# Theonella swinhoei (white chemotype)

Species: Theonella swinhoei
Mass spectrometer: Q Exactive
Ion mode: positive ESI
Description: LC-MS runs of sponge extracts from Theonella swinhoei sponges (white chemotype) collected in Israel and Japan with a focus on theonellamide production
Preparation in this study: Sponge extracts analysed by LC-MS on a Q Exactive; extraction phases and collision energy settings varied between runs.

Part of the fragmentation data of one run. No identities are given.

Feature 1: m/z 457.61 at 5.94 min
|MZ|RelativeIntensity (%)|
|---:|---:|
|129.0546|3.48|
|133.0859|77.29|
|134.0896|2.48|
|145.0865|2.01|
|157.0860|16.97|
|173.0810|9.95|
|177.1123|16.85|
|190.1066|3.64|
|225.0424|2.71|
|230.1383|100.00|
|231.1417|14.23|
|239.0945|3.69|
|256.1540|3.89|
|299.0604|3.75|

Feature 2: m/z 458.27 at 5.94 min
|MZ|RelativeIntensity (%)|
|---:|---:|
|129.0549|2.58|
|133.0860|63.96|
|134.0900|3.27|
|149.0449|2.47|
|157.0859|14.65|
|158.0898|2.63|
|167.0543|2.15|
|173.0803|4.43|
|177.1115|13.04|
|190.1067|2.18|
|225.0434|3.99|
|230.1386|100.00|
|231.1423|13.75|
|239.0941|4.26|
|256.1543|3.47|
|458.2754|14.06|

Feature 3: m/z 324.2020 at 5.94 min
|MZ|RelativeIntensity (%)|
|---:|---:|
|55.9353|2.07|
|57.0707|2.09|
|59.0499|4.61|
|69.0342|3.44|
|72.9378|2.39|
|89.0603|3.84|
|90.9483|3.05|
|98.9847|3.00|
|113.0601|100.00|
|114.0634|7.99|
|115.0756|3.39|
|179.0001|2.71|
|208.8829|15.38|
|225.0049|2.56|
|226.8935|31.45|
|236.8775|2.71|
|252.9279|2.93|
|253.8807|19.15|
|254.8876|4.34|
|255.8814|3.27|
|265.8945|2.15|
|281.8764|2.02|

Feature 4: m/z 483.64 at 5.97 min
|MZ|RelativeIntensity (%)|
|---:|---:|
|134.0895|19.07|
|145.0858|30.62|
|146.0938|6.10|
|147.0654|6.05|
|153.0912|23.95|
|155.0991|10.65|
|157.0859|21.61|
|167.0700|16.13|
|175.0964|12.77|
|177.1120|100.00|
|185.0803|13.96|
|221.1388|12.73|
|227.0912|6.64|
|227.1277|10.28|
|229.1068|15.65|
|239.1476|10.13|
|246.9219|5.72|
|253.1410|58.64|
|254.1436|11.89|
|263.8812|5.31|
|264.8876|5.05|
|318.7909|14.60|
|327.2019|5.05|
|336.8028|16.13|
|381.7998|11.47|
|425.8279|5.60|
|426.7964|14.98|
|481.2608|10.84|

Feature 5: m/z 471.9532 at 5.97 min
|MZ|RelativeIntensity (%)|
|---:|---:|
|101.0602|4.78|
|102.0680|7.40|
|109.0650|3.53|
|113.0600|12.26|
|124.0808|2.37|
|131.0703|4.14|
|133.0860|100.00|
|134.0893|8.14|
|145.0860|3.91|
|153.0910|55.03|
|154.0941|6.22|
|173.0599|5.07|
|175.0755|4.21|
|177.1122|14.43|

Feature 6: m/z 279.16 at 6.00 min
|MZ|RelativeIntensity (%)|
|---:|---:|
|90.9482|2.27|
|113.0599|4.06|
|116.9636|2.07|
|118.9427|15.62|
|136.9531|9.00|
|149.0232|30.25|
|150.0265|3.08|
|158.9941|2.46|
|160.9894|46.97|
|161.9917|2.68|
|176.9848|2.02|
|177.0050|4.76|
|178.9999|100.00|
|180.0024|6.38|
|197.0105|2.90|
|208.8828|4.55|
|226.8932|6.19|

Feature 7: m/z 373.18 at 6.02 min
|MZ|RelativeIntensity (%)|
|---:|---:|
|149.0450|2.21|
|167.0557|3.15|
|266.9977|4.17|
|268.9771|12.99|
|269.9780|4.49|
|270.9759|3.16|
|285.0093|100.00|
|286.0096|37.13|
|287.0069|26.81|
|288.0073|4.88|
|289.0049|2.00|
|299.0614|6.96|
|300.0613|3.16|
|301.0593|2.10|
|303.0180|2.66|
|355.0695|19.17|
|356.0703|10.48|
|357.0674|7.26|
|358.0673|2.22|
|373.1827|20.32|

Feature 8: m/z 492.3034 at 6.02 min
|MZ|RelativeIntensity (%)|
|---:|---:|
|102.0681|16.53|
|103.0393|2.08|
|111.0728|2.16|
|113.0600|10.34|
|117.0913|3.96|
|124.0809|7.10|
|131.0704|5.77|
|133.0860|100.00|
|134.0892|6.64|
|145.0860|12.56|
|146.0940|3.09|
|175.0968|2.51|
|177.0908|2.43|
|177.1122|18.25|
|178.1160|2.00|
|195.1018|10.06|
|222.0187|2.81|
|239.1276|20.76|
|248.0334|2.34|
|283.1754|2.07|
|336.8024|2.19|
|381.7980|2.52|

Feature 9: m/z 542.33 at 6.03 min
|MZ|RelativeIntensity (%)|
|---:|---:|
|153.0908|10.09|
|157.0860|29.91|
|173.0599|6.46|
|177.1122|23.95|
|179.1065|2.96|
|183.1490|7.34|
|187.1079|9.28|
|192.1133|2.51|
|197.1176|20.10|
|211.1440|2.96|
|212.1027|2.70|
|229.1293|17.70|
|241.1429|32.52|
|242.1464|4.83|
|245.1383|2.95|
|281.1597|8.69|
|309.1557|23.78|
|310.1577|2.32|
|314.2061|5.46|
|394.2452|7.77|
|411.2726|7.60|
|422.2405|2.84|
|439.2646|5.15|
|457.2763|27.83|
|458.2809|6.29|
|483.2823|4.32|
|496.2857|14.00|
|542.3297|100.00|

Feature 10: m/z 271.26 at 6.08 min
|MZ|RelativeIntensity (%)|
|---:|---:|
|85.1017|2.89|
|103.0757|2.28|
|109.1015|2.18|
|123.1170|2.24|
|153.0909|6.70|
|188.9244|4.38|
|191.1429|6.56|
|194.9405|2.26|
|203.9115|2.15|
|209.1535|79.98|
|210.1567|11.54|
|212.9491|2.03|
|229.2160|4.07|
|229.9270|2.92|
|230.9712|3.14|
|237.1482|13.56|
|238.1517|2.06|
|255.1588|100.00|
|256.1620|16.38|
|271.2630|3.88|

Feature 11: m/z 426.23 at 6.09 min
|MZ|RelativeIntensity (%)|
|---:|---:|
|131.0703|9.01|
|133.0860|68.16|
|153.0910|100.00|
|154.0941|10.65|
|157.0860|15.62|
|167.0702|13.79|
|173.0597|63.53|
|177.1121|20.95|
|217.0864|15.16|
|229.0003|15.34|
|245.9246|10.85|
|253.9629|8.73|
|271.0269|13.75|
|295.9638|14.92|
|297.9529|17.70|
|307.1003|10.07|
|315.9628|25.76|
|325.8166|10.22|
|335.8055|15.05|
|336.8058|9.38|
|338.8003|13.75|
|339.8142|10.51|
|340.8209|24.57|
|358.8313|11.65|
|365.8171|13.55|
|367.8079|36.87|
|369.0960|13.12|
|385.8176|71.88|

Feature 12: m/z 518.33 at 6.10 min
|MZ|RelativeIntensity (%)|
|---:|---:|
|145.0862|3.80|
|149.0448|13.28|
|153.0910|7.11|
|154.0943|3.26|
|167.0555|19.26|
|173.0596|12.72|
|175.0753|19.80|
|177.1121|18.25|
|201.0913|3.22|
|217.0860|3.59|
|219.1017|6.24|
|223.0634|3.14|
|225.0425|6.09|
|230.1380|3.75|
|239.0947|7.51|
|248.0333|3.12|
|281.0500|7.49|
|283.0305|4.35|
|292.0604|3.47|
|299.0613|100.00|
|300.0617|23.32|
|336.0862|3.70|
|344.9760|25.59|
|345.9745|5.98|
|359.0275|10.59|
|415.0363|6.82|
|461.2336|3.50|
|503.2929|3.11|
